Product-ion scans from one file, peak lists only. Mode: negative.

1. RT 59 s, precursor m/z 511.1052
  [210.135:15]
  [215.216:92]
  [215.244:36]
  [243.784:15]
  [255.088:100]
  [256.096:37]
  [304.297:21]
  [372.947:17]

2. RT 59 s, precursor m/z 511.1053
  [78.916:58]
  [94.122:53]
  [216.887:57]
  [221.167:100]
  [241.073:77]
  [438.859:72]
  [444.102:58]

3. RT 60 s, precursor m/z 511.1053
  [55.967:25]
  [194.014:26]
  [241.072:53]
  [255.089:100]
  [256.096:34]

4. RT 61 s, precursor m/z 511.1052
  [215.235:100]
  [215.257:13]
  [255.088:27]
  [256.095:15]
  [271.023:12]
  [304.283:16]
  [395.144:12]
  [434.475:12]
  [500.356:14]

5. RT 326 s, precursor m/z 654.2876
  [61.987:100]
  [289.956:12]
  [304.279:16]
  [311.086:10]
  [381.257:13]
  [456.171:11]

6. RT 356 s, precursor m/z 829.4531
  [81.948:17]
  [128.071:84]
  [167.058:28]
  [168.065:100]
  [425.302:23]
  [482.354:18]
  [792.368:20]

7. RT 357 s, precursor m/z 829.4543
  [111.976:13]
  [167.057:22]
  [214.910:100]
  [214.936:42]
  [240.067:18]
  [304.297:20]
  [463.394:17]
  [799.647:15]

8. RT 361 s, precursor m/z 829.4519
  [83.049:6]
  [85.064:6]
  [93.033:36]
  [94.037:6]
  [109.028:11]
  [112.075:15]
  [128.070:37]
  [167.058:100]
  [168.065:65]
  [169.068:6]

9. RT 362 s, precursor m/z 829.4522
  [85.065:10]
  [93.033:24]
  [111.044:17]
  [125.096:10]
  [128.070:44]
  [129.074:10]
  [167.058:100]
  [168.065:82]
  [169.069:20]
  [204.103:7]

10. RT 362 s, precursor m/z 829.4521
  [85.064:18]
  [87.044:12]
  [93.033:18]
  [111.044:28]
  [113.059:11]
  [128.070:73]
  [129.074:12]
  [167.058:84]
  [168.065:100]
  [169.069:27]

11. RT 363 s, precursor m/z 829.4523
  [85.064:12]
  [93.033:22]
  [111.044:16]
  [125.096:7]
  [128.070:50]
  [129.074:9]
  [167.057:100]
  [168.065:85]
  [169.069:21]
  [204.103:9]

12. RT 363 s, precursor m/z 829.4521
  [83.049:8]
  [93.033:38]
  [94.037:6]
  [109.028:7]
  [112.075:16]
  [128.071:33]
  [167.058:100]
  [168.065:60]
  [169.068:14]
  [304.286:7]
